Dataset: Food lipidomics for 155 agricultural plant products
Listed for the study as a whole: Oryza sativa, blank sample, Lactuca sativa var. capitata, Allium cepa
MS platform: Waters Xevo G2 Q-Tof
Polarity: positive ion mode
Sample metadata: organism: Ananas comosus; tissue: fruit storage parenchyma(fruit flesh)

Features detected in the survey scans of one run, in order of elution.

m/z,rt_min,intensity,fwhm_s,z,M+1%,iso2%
129.103,8.18,7.5e2,3,-,-,-
338.342,8.18,4.5e2,1,-,-,-
181.122,8.18,2.8e2,2,-,-,-
190.959,8.18,9.4e2,10,-,-,-
301.216,8.18,4.1e2,2,-,-,-
1138.922,8.18,2.7e2,3,-,-,-
209.082,8.19,2.6e2,4,-,-,-
188.961,8.19,9.5e2,4,-,-,-
111.094,8.19,7.4e2,8,-,-,-
708.662,8.19,6.6e2,4,-,-,-
409.379,8.19,5.8e2,6,-,-,-
683.645,8.19,5.3e2,2,1,44,-
693.523,8.19,3.6e2,3,-,-,-
149.024,8.20,9.8e2,10,-,-,-
962.829,8.20,8.8e2,1,-,-,-
852.709,8.20,4.6e2,3,-,-,-
917.782,8.20,4.3e2,2,-,-,-
850.783,8.20,3.7e2,2,-,-,-
207.157,8.20,2.9e2,5,-,-,-
171.150,8.20,6.0e2,5,-,-,-
959.848,8.20,5.3e2,3,-,-,-
183.148,8.20,4.8e2,2,-,-,-
199.169,8.20,4.7e2,1,-,-,-
692.528,8.20,3.9e2,3,-,-,-
690.501,8.20,3.5e2,1,-,-,-
169.130,8.20,5.9e2,2,-,-,-
851.703,8.20,4.8e2,2,-,-,-
946.948,8.20,3.8e2,3,-,-,-
912.802,8.20,3.5e2,2,-,-,-
875.772,8.21,9.2e2,2,-,-,-
782.709,8.21,6.5e2,3,-,-,-
851.713,8.21,5.9e2,5,-,-,-
128.111,8.21,5.7e2,3,-,-,-
963.834,8.21,5.6e2,2,-,-,-
965.759,8.21,3.8e2,4,-,-,-
960.832,8.21,3.7e2,8,-,-,-
712.499,8.21,3.3e2,3,-,-,-
716.511,8.21,2.7e2,2,-,-,-
852.722,8.22,6.9e2,4,-,-,-
301.214,8.22,4.7e2,3,-,-,-
976.853,8.22,4.2e2,3,1,47,-
992.783,8.23,4.0e2,3,-,-,-
139.120,8.23,3.6e2,3,-,-,-
989.856,8.24,1.0e3,5,-,-,-
102.089,8.24,6.7e2,4,-,-,-
872.647,8.24,6.0e2,5,-,-,-
409.385,8.25,4.4e2,4,-,-,-
183.152,8.25,3.0e2,4,-,-,-
886.773,8.25,8.1e2,7,-,-,-
834.758,8.25,5.4e2,5,-,-,-
718.527,8.25,5.1e2,7,-,-,-
946.806,8.25,3.7e2,9,-,-,-
893.695,8.26,9.1e2,4,1,52,59
719.528,8.26,5.1e2,3,-,-,-
835.757,8.26,5.0e2,6,-,-,-
692.525,8.26,3.8e2,6,-,-,-
942.819,8.27,9.6e2,10,-,-,-
834.734,8.27,6.8e2,9,1,67,-
167.036,8.27,6.7e2,4,-,-,-
928.800,8.27,5.9e2,7,-,-,-
129.106,8.27,5.5e2,4,-,-,-
114.093,8.27,4.8e2,4,-,-,-
151.124,8.27,4.0e2,5,-,-,-
990.866,8.27,4.0e2,4,-,-,-
139.126,8.27,2.8e2,7,-,-,-
1002.880,8.29,6.9e2,6,-,-,-
1287.031,8.29,4.3e2,4,-,-,-
902.828,8.29,2.9e2,9,-,-,-
1014.868,8.30,8.4e2,5,1,63,38
926.810,8.30,8.3e2,8,-,-,-
904.731,8.30,8.0e2,8,-,-,-
871.567,8.30,6.7e2,4,-,-,-
912.803,8.32,6.9e2,6,-,-,-
927.827,8.32,5.8e2,7,-,-,-
810.752,8.32,5.6e2,4,-,-,-
1015.890,8.32,4.1e2,3,-,-,-
190.954,8.32,4.0e2,5,-,-,-
973.827,8.32,2.7e2,7,-,-,-
969.825,8.33,6.6e2,8,-,-,-
919.706,8.33,5.5e2,5,1,45,-
838.766,8.33,5.4e2,7,-,-,-
171.152,8.33,5.4e2,8,-,-,-
954.825,8.33,3.5e2,5,-,-,-
207.162,8.34,3.4e2,4,-,-,-
824.774,8.35,7.7e2,6,-,-,-
427.375,8.35,5.3e2,12,-,-,-
139.123,8.35,4.1e2,8,-,-,-
925.806,8.35,3.7e2,4,-,-,-
392.287,8.36,6.2e2,16,-,-,-
994.796,8.36,3.1e2,4,-,-,-
155.118,8.36,2.9e2,8,-,-,-
190.957,8.36,8.4e2,7,-,-,-
170.132,8.36,8.4e2,5,-,-,-
644.629,8.36,3.9e2,6,-,-,-
167.033,8.36,2.9e2,5,-,-,-
690.528,8.36,2.9e2,6,-,-,-
823.753,8.37,1.0e3,5,-,-,-
111.091,8.38,9.4e2,3,-,-,-
993.784,8.38,4.5e2,7,-,-,-
860.772,8.38,4.2e2,8,-,-,-
